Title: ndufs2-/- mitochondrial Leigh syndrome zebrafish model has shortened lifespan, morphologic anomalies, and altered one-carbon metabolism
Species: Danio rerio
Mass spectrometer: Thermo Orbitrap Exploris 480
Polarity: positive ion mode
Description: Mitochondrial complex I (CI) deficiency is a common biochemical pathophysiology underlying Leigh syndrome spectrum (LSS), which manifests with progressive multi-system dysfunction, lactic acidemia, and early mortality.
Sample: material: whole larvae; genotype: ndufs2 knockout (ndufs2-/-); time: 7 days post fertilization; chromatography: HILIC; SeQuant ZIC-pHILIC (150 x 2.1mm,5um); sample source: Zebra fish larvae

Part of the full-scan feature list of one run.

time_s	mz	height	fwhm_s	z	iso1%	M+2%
448	272.125	4.0e5	21	-	-	-
448	147.081	3.2e5	16	-	-	-
448	158.097	2.5e5	10	-	-	-
448	678.337	2.4e5	13	-	-	-
448	219.134	2.1e5	16	-	-	-
448	87.055	1.9e5	19	-	-	-
449	182.048	4.3e5	11	-	-	-
449	245.136	2.1e5	7	-	-	-
451	280.092	8.3e5	10	-	-	-
451	241.130	8.2e5	10	-	-	-
451	88.087	6.0e5	9	-	-	-
451	230.096	4.5e5	9	-	-	-
451	498.136	3.7e5	7	-	-	-
451	120.063	2.8e5	10	-	-	-
451	106.114	2.1e5	29	-	-	-
451	155.062	1.8e5	17	-	-	-
451	112.087	1.2e5	11	-	-	-
452	367.066	1.4e6	11	1	15	42
452	227.103	4.8e5	14	-	-	-
452	121.063	3.6e5	9	-	-	-
452	513.127	2.8e5	7	-	-	-
452	187.108	1.9e5	9	-	-	-
452	93.045	1.3e5	7	-	-	-
452	82.053	1.2e5	10	-	-	-
454	187.060	9.4e5	9	-	-	-
454	217.130	6.6e5	12	-	-	-
454	276.192	6.0e5	10	-	-	-
454	1061.059	4.3e5	9	2	125	-
454	287.147	3.7e5	9	-	-	-
454	157.050	3.4e5	11	-	-	-
454	194.033	3.2e5	6	-	-	-
454	202.034	3.1e5	6	-	-	-
454	195.123	3.0e5	44	-	-	-
454	786.602	2.5e5	6	-	-	-
454	164.092	2.5e5	10	-	-	-
454	824.150	1.5e5	13	-	-	-
454	168.077	1.5e5	12	-	-	-
455	276.085	5.6e5	9	-	-	-
455	214.130	5.1e5	9	-	-	-
455	405.210	4.1e5	10	-	-	-
455	396.093	3.4e5	9	-	-	-
455	185.960	2.8e5	4	-	-	-
455	108.056	2.7e5	14	-	-	-
455	277.162	2.6e5	11	-	-	-
455	158.118	2.0e5	36	-	-	-
455	112.112	1.2e5	38	-	-	-
456	206.066	7.7e5	7	-	-	-
456	111.056	4.0e5	303	-	-	-
456	83.060	4.0e5	17	-	-	-
456	181.055	3.8e5	13	-	-	-
456	150.059	2.9e5	27	-	-	-
456	95.060	2.9e5	14	-	-	-
456	334.131	2.8e5	10	-	-	-
456	91.052	2.7e5	13	-	-	-
456	169.050	1.4e5	6	-	-	-
458	215.070	1.5e6	10	-	-	-
458	245.081	7.6e5	9	-	-	-
458	531.121	7.3e5	9	-	-	-
458	160.108	6.6e5	11	-	-	-
458	105.104	4.5e5	30	-	-	-
458	656.136	3.9e5	9	-	-	-
458	906.166	3.3e5	6	-	-	-
458	92.017	3.3e5	9	-	-	-
458	781.151	2.9e5	6	-	-	-
458	1007.181	2.5e5	4	-	-	-
458	757.151	2.4e5	11	-	-	-
458	274.140	2.2e5	10	-	-	-
458	1062.563	2.1e5	9	-	-	-
458	305.135	2.1e5	6	-	-	-
458	1031.181	2.1e5	9	-	-	-
459	148.004	1.8e6	11	-	-	-
459	217.082	1.5e6	13	-	-	-
459	622.140	1.5e6	7	-	-	-
459	497.126	1.4e6	9	-	-	-
459	176.092	1.1e6	13	-	-	-
459	507.121	8.5e5	9	-	-	-
459	274.093	7.4e5	9	-	-	-
459	235.042	7.4e5	10	-	-	-
459	747.155	6.5e5	7	-	-	-
459	485.072	6.4e5	7	-	-	-
459	185.059	5.4e5	9	-	-	-
459	872.170	5.3e5	7	-	-	-
459	997.185	4.8e5	7	-	-	-
459	495.110	3.7e5	7	-	-	-
459	465.100	3.5e5	9	-	-	-
459	882.166	3.3e5	9	-	-	-
459	624.136	2.8e5	6	-	-	-
459	247.096	2.8e5	9	-	-	-
459	277.153	2.5e5	14	-	-	-
459	252.034	1.5e5	7	-	-	-
461	751.096	1.6e6	6	-	-	-
461	127.022	1.2e6	10	-	-	-
461	116.107	1.1e6	41	-	-	-
461	876.111	1.1e6	6	-	-	-
461	108.012	1.1e6	9	-	-	-
461	1143.168	1.1e6	6	-	-	-
461	167.049	8.9e5	9	-	-	-
461	310.114	8.4e5	9	-	-	-
461	260.172	7.3e5	14	-	-	-
461	503.062	6.8e5	6	-	-	-
461	1018.153	5.8e5	6	-	-	-
461	610.086	5.5e5	7	-	-	-
461	1001.126	4.9e5	6	-	-	-
461	189.087	4.4e5	10	-	-	-
461	753.092	3.7e5	6	-	-	-
461	632.136	3.6e5	10	-	-	-
461	252.036	3.6e5	6	-	-	-
461	292.103	3.2e5	10	-	-	-
461	337.012	3.0e5	11	-	-	-
461	1020.149	2.3e5	4	-	-	-
461	316.157	2.2e5	11	-	-	-
461	302.135	2.1e5	11	-	-	-
461	199.072	2.0e5	14	-	-	-
461	749.151	1.8e5	6	-	-	-
461	620.125	1.7e5	6	-	-	-
461	1025.105	1.7e5	7	-	-	-
461	208.064	1.3e5	9	-	-	-
461	247.120	1.2e5	7	-	-	-
461	914.068	1.1e5	9	-	-	-
461	273.019	1.0e5	13	-	-	-
462	523.049	9.5e5	13	-	-	-
462	398.034	9.1e5	11	-	-	-
462	707.708	6.6e5	16	3	95	-
462	127.019	6.6e5	9	-	-	-
462	247.129	6.3e5	14	-	-	-
462	163.978	6.3e5	11	-	-	-
462	539.023	5.2e5	11	-	-	-
462	174.088	4.9e5	10	-	-	-
462	1023.108	4.6e5	11	-	-	-
462	378.048	2.9e5	6	-	-	-
462	525.044	2.2e5	7	-	-	-
462	398.021	1.9e5	10	-	-	-
462	1132.195	1.5e5	6	-	-	-
462	648.063	1.5e5	7	-	-	-
462	400.030	1.3e5	6	-	-	-
462	190.144	1.1e5	14	-	-	-
464	647.136	1.5e6	7	1	17	18
464	897.166	1.4e6	7	1	21	19
464	1022.181	9.6e5	6	-	-	-
464	789.052	2.4e5	10	-	-	-
464	1148.123	2.2e5	9	-	-	-
464	374.240	1.8e5	13	-	-	-
464	1022.644	1.6e5	6	-	-	-
464	173.092	1.4e5	18	-	-	-
465	773.078	1.8e6	14	1	13	25
465	772.151	1.3e6	7	1	16	25
465	87.044	1.0e6	4	-	-	-
465	130.052	7.4e5	11	-	-	-
465	524.117	4.5e5	6	-	-	-
465	794.133	3.2e5	8	-	-	-
465	259.129	2.9e5	7	-	-	-
465	272.092	2.8e5	7	-	-	-
465	148.114	2.6e5	19	-	-	-
465	377.204	2.3e5	11	-	-	-
465	130.047	2.1e5	9	-	-	-
465	556.262	1.9e5	10	-	-	-
465	251.141	1.5e5	11	-	-	-
466	367.151	1.3e6	13	1	20	-
466	171.077	9.1e5	11	-	-	-
466	795.060	5.5e5	6	-	-	-
466	386.228	5.0e5	13	-	-	-
466	294.061	2.7e5	10	-	-	-
466	1062.062	2.6e5	18	-	-	-
466	225.087	2.5e5	11	-	-	-
466	543.176	2.4e5	6	-	-	-
466	293.146	2.3e5	9	-	-	-
466	544.103	2.3e5	7	-	-	-
466	1039.082	2.1e5	10	-	-	-
466	1041.079	1.1e5	6	-	-	-
468	148.074	1.9e6	10	1	10	-
468	1039.162	3.6e5	9	-	-	-
468	1164.176	3.2e5	7	-	-	-
468	151.048	2.9e5	11	-	-	-
468	420.016	2.0e5	10	-	-	-
468	152.032	1.3e5	13	-	-	-
469	205.130	1.5e6	13	1	8	-
469	524.058	8.9e5	7	1	19	-
469	914.147	6.8e5	10	1	35	-
469	708.710	3.2e5	11	-	-	-
469	1061.144	2.5e5	6	-	-	-
469	315.116	2.4e5	7	-	-	-
469	190.082	2.0e5	10	-	-	-
469	204.087	1.6e5	24	-	-	-
471	542.069	1.8e6	11	1	15	-
471	385.727	1.1e6	14	-	-	-
471	789.132	8.2e5	10	-	-	-
471	428.037	7.5e5	11	-	-	-
471	170.058	6.8e5	11	-	-	-
471	936.129	4.5e5	9	1	36	-
471	168.044	4.1e5	9	-	-	-
471	128.071	3.2e5	83	-	-	-
471	208.047	2.4e5	19	-	-	-
471	365.106	2.4e5	16	-	-	-
471	190.119	2.1e5	7	-	-	-
471	381.080	1.8e5	13	-	-	-
471	952.103	1.7e5	7	-	-	-
471	329.111	1.6e5	6	-	-	-
471	343.165	1.4e5	10	-	-	-
471	450.019	1.0e5	7	-	-	-
471	758.222	9.8e4	16	-	-	-
